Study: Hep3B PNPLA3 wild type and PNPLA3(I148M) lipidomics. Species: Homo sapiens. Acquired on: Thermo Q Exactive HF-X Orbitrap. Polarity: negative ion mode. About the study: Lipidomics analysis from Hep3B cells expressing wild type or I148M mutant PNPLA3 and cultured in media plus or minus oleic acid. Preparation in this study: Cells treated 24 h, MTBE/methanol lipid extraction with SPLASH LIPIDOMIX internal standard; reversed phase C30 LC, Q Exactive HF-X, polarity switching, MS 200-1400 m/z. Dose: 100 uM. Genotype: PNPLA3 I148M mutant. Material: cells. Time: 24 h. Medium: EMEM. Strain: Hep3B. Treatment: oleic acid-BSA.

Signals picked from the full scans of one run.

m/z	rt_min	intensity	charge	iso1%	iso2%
407.1687	12.29	6.4e4	-	-	-
877.6440	12.29	5.1e4	1	57	-
657.4744	12.29	3.8e4	-	-	-
275.0763	12.29	3.8e4	-	-	-
699.5182	12.30	6.2e4	-	-	-
384.9352	12.30	6.0e4	-	-	-
661.4817	12.30	5.9e4	-	-	-
876.5764	12.30	5.3e4	-	-	-
212.9105	12.30	4.6e4	-	-	-
860.5902	12.30	4.3e4	-	-	-
886.5676	12.30	3.7e4	-	-	-
799.5502	12.31	1.8e5	-	-	-
690.5077	12.31	8.5e4	-	-	-
786.5674	12.31	6.6e4	-	-	-
236.9298	12.31	4.4e4	-	-	-
315.2541	12.31	3.9e4	-	-	-
300.0964	12.33	9.7e4	-	-	-
755.4853	12.33	6.2e4	1	63	-
788.5461	12.33	3.9e4	-	-	-
755.5433	12.34	3.0e5	-	-	-
698.5133	12.34	1.3e5	-	-	-
864.5739	12.36	7.1e4	-	-	-
310.9309	12.36	6.5e4	-	-	-
499.4359	12.36	4.7e4	-	-	-
964.5510	12.36	4.7e4	-	-	-
645.4491	12.36	4.4e4	-	-	-
495.4784	12.38	7.3e4	-	-	-
264.9344	12.38	6.9e4	-	-	-
979.5602	12.38	5.6e4	-	-	-
769.5752	12.39	1.3e5	-	-	-
724.5295	12.39	1.1e5	1	70	-
781.5009	12.39	9.4e4	1	46	-
219.8783	12.39	4.0e4	-	-	-
911.5725	12.40	1.7e5	1	41	-
1046.6190	12.40	1.1e5	1	69	-
562.5206	12.40	9.7e4	-	-	-
905.5581	12.40	7.5e4	-	-	-
949.5981	12.40	6.2e4	-	-	-
280.9830	12.40	5.6e4	-	-	-
598.4975	12.40	5.0e4	-	-	-
426.4034	12.40	4.9e4	-	-	-
762.5660	12.42	2.9e5	-	-	-
946.5797	12.42	1.4e5	-	-	-
801.6142	12.43	3.3e5	1	56	-
1510.1615	12.45	2.0e5	-	-	-
720.5471	12.46	1.7e5	-	-	-
772.2659	12.46	1.5e5	-	-	-
784.9312	12.46	1.5e5	-	-	-
804.3872	12.49	3.2e5	-	-	-
796.5472	12.51	3.5e5	-	-	-
201.4000	12.51	3.4e5	-	-	-
1526.1144	12.51	2.6e5	-	-	-
439.4155	12.51	1.7e5	-	-	-
875.5747	12.54	1.9e5	-	-	-
918.5543	12.55	3.4e5	-	-	-
736.5304	12.55	3.1e5	-	-	-
811.3133	12.57	3.4e5	-	-	-
453.4316	12.57	1.8e5	-	-	-
842.5933	12.62	3.0e5	-	-	-
302.8303	12.62	2.9e5	-	-	-
207.8985	12.64	3.0e5	-	-	-
207.9040	12.67	2.5e5	-	-	-
835.6045	12.67	2.3e5	-	-	-
212.9786	12.68	1.8e5	-	-	-
1617.0628	12.69	2.5e5	-	-	-
749.5313	12.71	2.3e5	-	-	-
716.1689	12.72	2.3e5	-	-	-
966.5641	12.72	2.3e5	-	-	-
1434.0558	12.75	2.9e5	-	-	-
1641.1867	12.75	2.2e5	-	-	-
1095.8520	12.78	2.6e5	-	-	-
901.5859	12.80	2.0e5	-	-	-
1597.1181	12.81	3.2e5	-	-	-
1030.8776	12.82	2.5e5	-	-	-
281.2491	12.85	3.4e5	-	-	-
1579.1509	12.88	2.2e5	-	-	-
878.5137	12.90	3.4e5	-	-	-
766.6927	12.94	2.6e5	-	-	-
1621.1233	12.94	1.8e5	-	-	-
1562.1082	12.95	3.0e5	-	-	-
425.4002	12.95	1.4e5	-	-	-
665.5169	12.95	1.4e5	-	-	-
481.3321	12.97	2.4e5	-	-	-
1044.8576	12.97	2.2e5	-	-	-
747.6167	12.98	2.8e5	-	-	-
582.5293	12.98	2.3e5	-	-	-
772.8030	12.98	2.3e5	-	-	-
1075.8869	12.98	2.0e5	-	-	-
704.5224	12.98	1.5e5	-	-	-
749.5332	13.00	2.7e5	-	-	-
664.5148	13.00	2.6e5	-	-	-
731.6211	13.00	1.7e5	-	-	-
701.5131	13.00	1.6e5	-	-	-
789.5913	13.00	1.5e5	-	-	-
473.2823	13.03	1.5e5	-	-	-
719.5334	13.03	1.3e5	-	-	-
1574.1371	13.04	1.1e5	1	118	-
784.5113	13.06	2.2e5	1	57	-
207.6532	13.06	7.1e4	-	-	-
1327.8124	13.07	2.1e5	1	82	-
